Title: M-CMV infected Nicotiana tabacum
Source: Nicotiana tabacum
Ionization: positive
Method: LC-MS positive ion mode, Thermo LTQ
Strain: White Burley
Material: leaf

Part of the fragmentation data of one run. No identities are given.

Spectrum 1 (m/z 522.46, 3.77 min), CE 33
Peak      Mass      intensity
1         163.98    26
2         192.11    144
3         193.02    65
4         226.09    25
5         227.19    51
6         255.16    32
7         311.30    22
8         313.31    34
9         324.26    31
10        325.22    40
11        328.28    110
12        329.26    1000
13        330.32    196
14        331.29    71
15        430.44    21
16        457.49    32
17        458.42    39
18        502.65    27
19        503.70    249
20        504.49    381
21        505.43    231

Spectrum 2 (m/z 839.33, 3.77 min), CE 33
Peak      Mass      intensity
1         554.49    43
2         627.52    47
3         659.25    391
4         677.24    67
5         788.66    49
6         789.52    78
7         802.39    44
8         803.47    34
9         819.94    25
10        820.78    142
11        821.44    1000

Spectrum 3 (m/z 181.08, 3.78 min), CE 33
Peak      Mass      intensity
1         132.18    46
2         133.03    631
3         134.02    1000
4         135.04    197
5         148.94    35
6         160.98    22
7         162.00    41
8         163.08    143

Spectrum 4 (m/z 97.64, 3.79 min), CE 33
Peak      Mass      intensity
1         68.86     26
2         97.90     1000

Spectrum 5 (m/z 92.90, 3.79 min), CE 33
Peak      Mass      intensity
1         91.94     452
2         92.92     1000

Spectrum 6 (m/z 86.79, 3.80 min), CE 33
Peak      Mass      intensity
1         68.91     6
2         86.87     1000

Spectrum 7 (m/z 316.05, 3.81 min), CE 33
Peak      Mass      intensity
1         212.20    32
2         244.30    30
3         245.37    53
4         269.25    59
5         270.25    39
6         271.30    103
7         272.29    34
8         283.17    36
9         284.04    48
10        287.06    57
11        288.07    35
12        297.24    86
13        298.25    178
14        299.04    1000

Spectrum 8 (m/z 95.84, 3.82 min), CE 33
Peak      Mass      intensity
1         94.95     823
2         95.86     1000

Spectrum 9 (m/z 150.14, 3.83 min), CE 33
Peak      Mass      intensity
1         122.06    43
2         123.03    60
3         129.95    27
4         131.10    177
5         131.99    193
6         133.05    25
7         148.02    18
8         149.98    1000

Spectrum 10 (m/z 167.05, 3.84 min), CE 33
Peak      Mass      intensity
1         83.95     61
2         93.02     34
3         106.91    21
4         119.99    202
5         120.98    303
6         123.15    25
7         125.16    22
8         134.79    1000
9         138.02    57
10        138.89    64
11        147.97    94
12        149.05    311
13        150.08    797
14        152.91    93
15        166.94    25

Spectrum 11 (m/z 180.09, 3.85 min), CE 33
Peak      Mass      intensity
1         131.97    34
2         133.01    234
3         134.02    242
4         135.11    47
5         160.92    32
6         162.17    45
7         163.03    1000

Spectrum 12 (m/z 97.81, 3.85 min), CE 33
Peak      Mass      intensity
1         54.87     16
2         68.81     25
3         97.91     1000
